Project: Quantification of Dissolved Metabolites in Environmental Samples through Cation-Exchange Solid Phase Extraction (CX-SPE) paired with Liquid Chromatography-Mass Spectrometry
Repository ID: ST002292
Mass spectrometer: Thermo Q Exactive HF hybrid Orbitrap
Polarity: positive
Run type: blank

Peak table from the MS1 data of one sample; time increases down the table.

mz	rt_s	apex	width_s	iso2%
275.104	454	2.8e4	65	-
422.202	454	2.7e4	98	-
714.212	454	2.3e4	6	-
104.046	454	2.2e4	8	-
394.189	454	2.1e4	10	-
489.045	455	7.9e4	14	-
123.055	455	4.4e4	22	-
135.011	455	4.1e4	17	-
202.993	455	3.8e4	11	-
180.831	455	3.4e4	17	-
227.263	455	3.4e4	9	-
181.642	455	2.7e4	6	-
403.233	455	2.5e4	24	-
245.078	455	2.2e4	7	-
412.992	455	1.9e4	16	-
245.113	455	1.9e4	13	-
103.956	455	1.8e4	10	-
138.969	455	1.5e4	7	-
115.948	456	1.2e5	17	-
114.055	456	2.4e4	6	-
151.033	456	1.6e4	17	-
629.276	456	1.5e4	6	-
174.055	457	7.6e4	11	-
104.969	457	6.3e4	15	-
226.108	457	2.9e4	144	-
145.985	457	2.8e4	227	-
101.108	457	1.7e4	6	-
100.937	458	1.2e5	16	-
257.151	458	9.2e4	75	-
150.965	458	5.6e4	15	-
543.155	458	5.5e4	14	-
136.994	458	4.7e4	19	-
216.066	458	4.6e4	27	-
226.053	458	3.2e4	50	-
144.927	458	2.7e4	95	-
163.001	459	4.9e4	15	-
216.095	459	3.2e4	76	-
447.691	459	3.0e4	10	-
259.996	459	4.3e4	8	-
78.956	459	2.6e4	98	-
648.699	459	2.1e4	13	-
195.113	460	2.6e4	35	-
156.102	460	2.5e4	7	-
108.081	460	1.6e4	8	-
430.058	461	9.9e4	14	-
641.146	461	9.5e4	11	-
437.611	461	5.4e4	8	-
227.265	461	4.0e4	16	-
163.075	461	2.7e4	58	-
224.100	461	2.4e4	22	-
175.098	461	1.8e4	8	-
218.970	462	1.1e5	12	-
136.022	462	6.0e4	20	-
89.108	462	2.6e4	49	-
68.050	462	2.5e4	52	-
226.211	462	2.4e4	49	-
488.016	462	2.4e4	10	-
544.153	462	2.3e4	5	-
572.134	463	2.9e4	10	-
98.060	463	2.6e4	49	-
164.107	463	1.9e4	15	-
397.398	463	1.8e4	6	-
196.027	464	2.0e4	6	-
92.071	464	1.8e4	10	-
94.053	464	1.8e4	12	-
124.100	465	2.3e4	8	-
235.108	465	1.8e4	16	-
147.055	465	1.6e4	5	-
207.124	465	1.5e4	8	-
590.064	465	1.5e4	11	-
179.064	466	2.2e4	11	-
161.096	466	1.6e4	9	-
176.139	467	4.6e4	18	-
140.071	467	2.4e4	22	-
394.189	467	2.3e4	6	-
170.129	467	2.3e4	16	-
250.941	467	2.2e4	8	-
261.121	467	2.2e4	11	-
82.053	467	1.9e4	17	-
150.055	467	1.8e4	8	-
109.102	468	2.0e4	56	-
112.062	469	6.6e4	12	-
154.050	469	6.4e4	21	-
385.197	469	4.0e4	138	-
91.095	469	3.3e4	182	-
97.051	469	2.7e4	15	-
142.123	469	2.4e4	68	-
134.071	469	2.3e4	21	-
108.045	469	1.9e4	11	-
160.108	469	1.9e4	14	-
477.226	469	1.5e4	8	-
96.056	470	5.8e4	19	-
524.216	470	3.8e4	105	-
120.056	470	3.4e4	11	-
326.160	470	2.4e4	9	-
110.080	470	2.1e4	13	-
285.181	470	2.0e4	12	-
372.961	470	1.6e4	19	-
108.056	470	1.6e4	11	-
237.076	471	2.5e4	45	-
521.217	471	2.3e4	46	-
136.971	471	2.0e4	13	-
126.055	471	1.9e4	15	-
86.097	471	1.8e4	4	-
140.143	471	1.5e4	8	-
148.112	472	2.1e4	54	-
243.134	472	2.0e4	24	-
139.098	472	1.7e4	18	-
198.112	472	1.5e4	9	-
167.093	473	2.4e4	41	-
158.118	473	2.4e4	48	-
106.065	473	2.3e4	14	-
100.040	473	1.7e4	7	-
79.042	474	2.6e4	91	-
153.066	474	2.2e4	22	-
121.029	474	2.1e4	58	-
211.867	474	1.6e4	16	-
163.050	475	1.2e5	13	-
168.065	475	3.5e4	25	-
91.042	475	2.4e4	53	-
462.143	475	2.2e4	46	-
452.321	475	1.9e4	15	-
155.054	476	5.9e4	14	-
551.211	476	2.7e4	36	-
427.155	476	2.4e4	25	-
658.249	476	2.3e4	45	-
456.156	476	2.2e4	22	-
208.133	476	1.9e4	14	-
176.092	476	1.8e4	6	-
227.175	476	1.8e4	17	-
561.082	476	2.2e4	15	-
105.045	477	1.0e5	5	-
166.107	477	1.0e5	14	-
580.687	477	2.9e4	28	-
227.139	477	2.8e4	91	-
208.170	477	2.6e4	14	-
564.258	477	1.9e4	34	-
198.149	477	1.9e4	29	-
141.102	477	1.9e4	20	-
121.076	477	1.8e4	17	-
233.915	477	1.8e4	5	-
550.709	478	6.0e4	35	-
141.034	478	3.2e4	17	-
352.047	478	2.9e4	47	-
97.065	478	2.4e4	13	-
229.199	478	2.1e4	15	-
272.151	478	1.8e4	8	-
178.058	480	3.0e4	44	-
313.143	480	2.2e4	4	-
469.704	480	2.2e4	10	-
115.050	480	2.0e4	21	-
88.022	480	1.9e4	23	-
113.046	480	1.9e4	25	-
421.173	480	1.7e4	5	-
657.255	481	3.5e4	66	-
170.081	481	2.7e4	24	-
314.018	481	2.5e4	32	-
319.055	481	2.1e4	16	-
278.903	481	2.1e4	44	-
170.117	481	2.1e4	8	-
298.176	481	2.1e4	12	-
295.058	481	1.5e4	7	-
174.055	482	8.2e4	14	-
143.154	482	3.1e4	63	-
466.991	482	2.4e4	40	-
245.095	482	2.1e4	42	-
335.158	482	1.9e4	29	-
136.076	482	1.9e4	31	-
136.971	482	1.8e4	8	-
198.185	482	1.6e4	18	-
100.051	483	3.0e4	19	-
371.229	483	1.5e4	10	-
135.044	484	2.2e4	38	-
185.129	484	1.9e4	18	-
187.121	484	1.7e4	12	-
180.113	484	1.6e4	24	-
225.123	484	1.6e4	10	-
166.059	484	1.5e4	11	-
461.139	485	1.1e5	48	-
166.017	485	5.4e4	8	-
579.688	485	3.3e4	28	-
93.034	485	2.1e4	38	-
331.201	485	2.0e4	10	-
153.077	485	2.0e4	37	-
244.134	485	1.9e4	23	-
247.166	485	1.9e4	10	-
180.109	485	1.8e4	25	-
136.022	486	5.6e4	13	-
245.079	486	2.7e4	49	-
166.086	486	2.5e4	33	-
158.096	486	2.2e4	24	-
349.994	486	2.1e4	19	-
137.071	486	2.0e4	29	-
252.025	486	2.0e4	29	-
245.113	486	1.9e4	34	-
590.064	486	1.5e4	11	-
157.134	487	2.2e4	13	-
313.143	487	2.1e4	6	-
714.211	487	2.1e4	15	-
121.040	487	2.0e4	14	-
105.045	488	1.0e5	14	-
474.144	488	7.9e4	25	-
227.262	488	2.3e4	23	-
261.121	488	2.1e4	35	-
551.708	488	2.0e4	8	-
184.108	488	2.0e4	20	-
379.591	488	1.8e4	8	-
114.055	488	1.6e4	7	-
188.128	488	1.6e4	29	-
219.047	488	1.5e4	12	-
112.040	489	1.3e5	18	-
292.036	489	1.3e5	112	-
340.123	489	5.1e4	87	-
505.120	489	5.1e4	17	-
475.143	489	4.1e4	31	-
164.045	489	3.1e4	22	-
358.162	489	2.6e4	63	-
102.055	489	1.9e4	33	-
512.504	489	1.8e4	9	-
104.107	489	1.6e4	13	-
463.136	489	1.6e4	9	-
101.079	489	1.6e4	9	-
318.170	489	1.5e4	12	-
503.124	490	1.2e5	34	-
224.100	490	2.0e4	23	-
147.055	490	1.7e4	10	-
200.071	491	3.9e4	16	-
229.199	491	2.1e4	22	-
244.118	491	1.8e4	19	-
152.071	492	2.2e4	37	-
452.322	492	1.6e4	10	-
205.061	492	2.6e4	13	-
184.170	492	2.0e4	27	-
82.053	492	1.9e4	11	-
136.971	492	1.5e4	5	-
120.081	493	1.9e4	18	-
188.092	493	1.6e4	5	-
394.234	494	2.4e4	22	-
350.612	494	2.0e4	8	-
580.190	494	1.5e4	7	-
379.172	495	2.9e4	51	-
456.156	495	2.5e4	11	-
453.190	495	2.2e4	39	-
245.150	495	1.8e4	17	-
126.086	495	1.8e4	21	-
110.080	495	1.6e4	22	-
176.092	496	1.8e4	18	-
304.176	496	1.7e4	11	-
136.022	497	5.5e4	15	-
471.354	497	2.7e4	24	-
369.102	497	2.7e4	35	-
371.229	497	2.2e4	14	-
448.194	497	2.1e4	8	-
284.160	497	1.6e4	13	-
257.152	498	6.1e4	33	-
166.050	498	3.2e4	22	-
186.222	498	2.9e4	38	-
526.097	498	1.8e4	7	-
410.183	498	1.6e4	15	-
549.071	499	5.9e4	10	-
613.245	499	5.8e4	101	-
337.983	499	5.7e4	10	-
335.986	499	5.3e4	10	-
523.232	499	2.3e4	10	-
132.066	499	2.2e4	23	-
262.144	499	1.5e4	9	-
212.323	499	1.5e4	11	-
434.039	499	1.4e4	8	-
126.895	500	4.3e4	10	-
496.119	500	3.6e4	10	-
602.661	500	3.0e4	9	-
616.264	500	2.3e4	28	-
391.574	500	1.8e4	5	-
601.662	500	1.7e4	10	-
326.160	500	1.5e4	7	-
124.897	501	4.8e4	8	-
123.081	501	2.4e4	56	-
430.022	501	1.7e4	11	-
547.073	502	5.2e4	10	-
138.969	502	2.9e4	24	-
156.102	502	2.3e4	13	-
146.118	502	2.2e4	47	-
98.097	502	2.1e4	82	-
98.060	502	2.0e4	22	-
108.081	502	1.8e4	11	-
132.056	502	1.7e4	8	-
497.119	503	3.6e4	10	-
317.171	503	2.4e4	62	-
187.144	503	2.1e4	32	-
146.081	503	1.9e4	16	-
170.096	503	1.8e4	12	-
135.044	503	1.8e4	8	-
103.956	503	1.7e4	7	-
227.175	504	1.9e4	14	-
315.301	504	1.8e4	13	-
245.150	504	1.7e4	8	-
492.238	504	1.7e4	7	-
217.089	504	1.6e4	8	-
154.050	505	5.0e4	35	-
314.018	505	2.3e4	10	-
76.076	505	2.0e4	6	-
368.601	506	3.1e4	26	-
136.971	506	2.2e4	10	-
195.113	506	1.9e4	8	-
180.109	506	1.6e4	10	-
178.986	506	1.5e4	18	-
219.047	506	1.4e4	7	-
227.262	507	2.0e4	4	-
456.156	507	1.9e4	5	-
252.025	507	1.8e4	6	-
429.198	507	1.8e4	17	-
427.155	507	1.6e4	10	-
252.049	507	7.3e4	82	-
133.063	507	3.2e4	17	-
336.147	507	2.2e4	6	-
318.301	507	1.7e4	6	-
105.045	508	9.2e4	10	-
579.688	508	4.2e4	7	-
340.619	508	2.9e4	37	-
251.223	508	2.8e4	98	-
80.948	509	5.6e4	114	-
153.027	509	2.3e4	6	-
277.199	510	6.7e4	6	-
353.207	510	5.0e4	9	-
329.280	510	4.6e4	9	-
407.050	510	3.1e4	40	-
143.118	511	1.3e5	7	-
177.114	511	1.3e5	6	-
138.066	511	1.3e5	7	-
167.129	511	1.3e5	5	-
184.108	511	1.3e5	7	-
153.077	511	1.2e5	7	-
175.098	511	1.2e5	7	-
113.083	511	1.2e5	7	-
158.093	511	1.2e5	6	-
144.077	511	1.2e5	8	-
158.129	511	1.2e5	5	-
182.129	511	1.2e5	7	-
195.124	511	1.1e5	7	-
142.134	511	1.1e5	6	-
123.092	511	1.1e5	7	-
180.113	511	1.1e5	6	-
409.105	511	1.1e5	6	-
165.077	511	1.1e5	6	-
157.108	511	1.1e5	5	-
146.092	511	1.1e5	6	-
182.092	511	1.0e5	5	-
217.120	511	1.0e5	6	-
185.103	511	9.7e4	5	-
134.071	511	9.6e4	7	-
141.113	511	9.6e4	4	-
155.129	511	9.6e4	5	-
197.104	511	9.6e4	6	-
159.113	511	9.5e4	5	-
108.056	511	9.4e4	7	-
139.123	511	9.4e4	6	-
157.097	511	9.4e4	9	-
207.124	511	9.2e4	7	-
141.066	511	9.2e4	8	-
199.119	511	9.2e4	6	-
155.118	511	9.2e4	3	-
160.108	511	9.1e4	8	-
206.104	511	9.1e4	6	-
196.119	511	9.1e4	6	-
202.109	511	8.9e4	7	-
222.135	511	8.9e4	6	-
204.125	511	8.8e4	7	-
220.119	511	8.7e4	6	-
187.119	511	8.5e4	7	-
205.109	511	8.5e4	6	-
152.093	511	8.4e4	5	-
176.093	511	8.4e4	7	-
171.088	511	8.3e4	6	-
192.125	511	8.3e4	5	-
142.061	511	8.2e4	6	-
381.109	511	8.1e4	8	-
211.119	511	8.0e4	6	-
153.102	511	7.9e4	8	-
210.135	511	7.6e4	5	-
182.104	511	7.5e4	6	-
155.082	511	7.4e4	8	-
178.098	511	7.4e4	6	-
239.065	511	7.4e4	6	-
189.114	511	7.2e4	7	-
164.082	511	7.2e4	5	-
191.093	511	7.0e4	6	-
183.088	511	6.9e4	6	-
232.120	511	6.9e4	9	-
197.140	511	6.9e4	6	-
209.103	511	6.9e4	6	-
168.077	511	6.6e4	6	-
179.129	511	6.6e4	6	-
162.103	511	6.5e4	7	-
169.097	511	6.5e4	9	-
234.135	511	6.5e4	6	-
173.082	511	6.5e4	6	-
187.098	511	6.4e4	6	-
161.082	511	6.4e4	6	-
188.093	511	6.3e4	6	-
166.109	511	6.2e4	4	-
